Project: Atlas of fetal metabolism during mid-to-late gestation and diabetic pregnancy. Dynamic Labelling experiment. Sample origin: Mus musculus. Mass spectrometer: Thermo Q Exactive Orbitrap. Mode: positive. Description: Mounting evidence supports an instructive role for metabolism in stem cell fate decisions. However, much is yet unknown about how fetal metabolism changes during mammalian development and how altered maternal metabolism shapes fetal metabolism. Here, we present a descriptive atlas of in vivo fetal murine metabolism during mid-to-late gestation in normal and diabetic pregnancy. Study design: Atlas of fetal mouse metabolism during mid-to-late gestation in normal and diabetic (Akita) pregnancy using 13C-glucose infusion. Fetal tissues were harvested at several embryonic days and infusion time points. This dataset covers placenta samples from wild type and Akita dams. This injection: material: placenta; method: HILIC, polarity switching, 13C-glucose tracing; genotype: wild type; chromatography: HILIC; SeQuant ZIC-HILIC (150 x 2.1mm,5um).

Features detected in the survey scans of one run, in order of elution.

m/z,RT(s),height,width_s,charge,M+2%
351.9366,830,2.0e4,146,-,-
452.8795,830,1.6e4,129,-,-
257.9672,830,1.4e4,155,-,-
375.9364,830,1.3e4,149,-,-
200.1642,830,4.4e3,70,-,-
312.9437,830,3.7e3,70,-,-
103.0869,830,3.1e3,21,-,-
265.9180,830,3.1e3,27,-,-
300.1942,830,3.0e3,37,-,-
334.9601,830,3.0e3,34,-,-
149.1323,830,2.6e3,51,-,-
233.9671,834,2.2e4,158,-,-
197.0168,834,1.2e4,162,-,-
545.9969,834,5.4e3,139,-,-
250.9937,834,4.4e3,113,-,-
209.0597,834,3.5e3,84,-,-
556.8525,834,3.4e3,63,-,-
129.0910,834,3.2e3,34,-,-
258.2424,834,2.9e3,41,-,-
254.1745,834,2.8e3,44,-,-
277.9569,837,3.8e3,60,-,-
118.0820,837,3.6e3,74,-,-
179.9901,841,8.0e3,165,-,-
112.0759,841,7.7e3,27,-,-
212.1273,841,5.4e3,137,-,-
212.0614,841,4.1e3,61,-,-
81.0452,841,3.5e3,54,-,-
194.1367,844,3.7e3,88,-,-
663.9657,844,3.4e3,23,-,-
378.8996,847,1.1e4,149,-,-
203.0524,847,4.0e3,127,-,-
370.1848,847,3.8e3,30,-,-
111.0920,847,3.8e3,27,-,-
240.1703,847,3.6e3,51,-,-
168.1017,847,2.8e3,34,-,-
109.1014,851,5.2e4,84,-,-
256.9330,851,6.7e3,149,-,-
168.1382,851,3.7e3,67,-,-
186.1851,851,3.5e3,73,-,-
153.0505,851,2.6e3,44,-,-
274.9435,854,2.7e4,127,-,-
202.0682,854,1.3e4,176,-,-
112.1085,854,1.1e4,121,-,-
273.9594,854,9.8e3,117,-,-
274.9934,854,8.1e3,152,-,-
206.0667,854,4.6e3,143,-,-
96.0448,854,3.9e3,140,-,-
221.0167,854,3.5e3,54,-,-
312.8991,854,3.5e3,23,-,-
186.1488,854,3.3e3,47,-,-
251.9777,854,3.2e3,44,-,-
158.0963,854,2.8e3,34,-,-
155.1177,854,2.7e3,30,-,-
244.9322,857,1.6e4,152,-,-
174.0007,857,1.2e4,168,-,-
196.9669,857,8.8e3,98,-,-
344.8913,857,7.9e3,114,-,-
404.8577,857,7.8e3,136,-,-
300.8843,857,7.4e3,149,-,-
305.8983,857,5.1e3,30,-,-
116.0820,857,3.9e3,20,-,-
216.0949,857,3.2e3,37,-,-
202.1070,857,3.1e3,47,-,-
438.8404,861,1.5e4,107,-,-
297.9596,861,1.2e4,130,-,-
215.0765,861,8.4e3,198,-,-
155.9902,861,5.7e3,165,-,-
89.0714,861,4.6e3,176,-,-
322.8662,861,4.5e3,40,-,-
346.8806,861,3.5e3,34,-,-
374.9025,864,4.1e4,130,1,10
326.8805,864,7.0e3,117,-,-
219.9826,864,6.8e3,149,-,-
212.0756,864,6.8e3,68,-,-
460.8222,864,6.5e3,50,-,-
234.0890,864,3.7e3,27,-,-
153.1021,864,3.5e3,33,-,-
199.0960,864,3.2e3,88,-,-
178.9560,864,3.1e3,27,-,-
406.2215,864,2.9e3,33,-,-
426.8393,867,4.5e3,71,-,-
120.0557,867,3.5e3,30,-,-
275.9431,867,2.6e3,24,-,-
158.1650,871,1.1e5,47,-,-
296.9254,871,2.9e4,98,-,-
240.9180,871,5.1e3,110,-,-
141.1385,871,4.8e3,53,-,-
126.0550,871,4.4e3,196,-,-
130.0321,871,2.8e3,20,-,-
89.1078,874,6.5e4,148,-,-
164.9299,874,3.5e4,188,-,-
112.1164,874,9.3e3,80,-,-
422.8648,874,8.6e3,91,-,-
164.9203,874,5.5e3,156,-,-
128.9578,874,3.7e3,20,-,-
202.8854,874,3.6e3,44,-,-
278.9147,874,3.5e3,23,-,-
160.9012,878,7.1e3,74,-,-
212.0779,878,6.3e3,33,-,-
264.8887,878,4.3e3,101,-,-
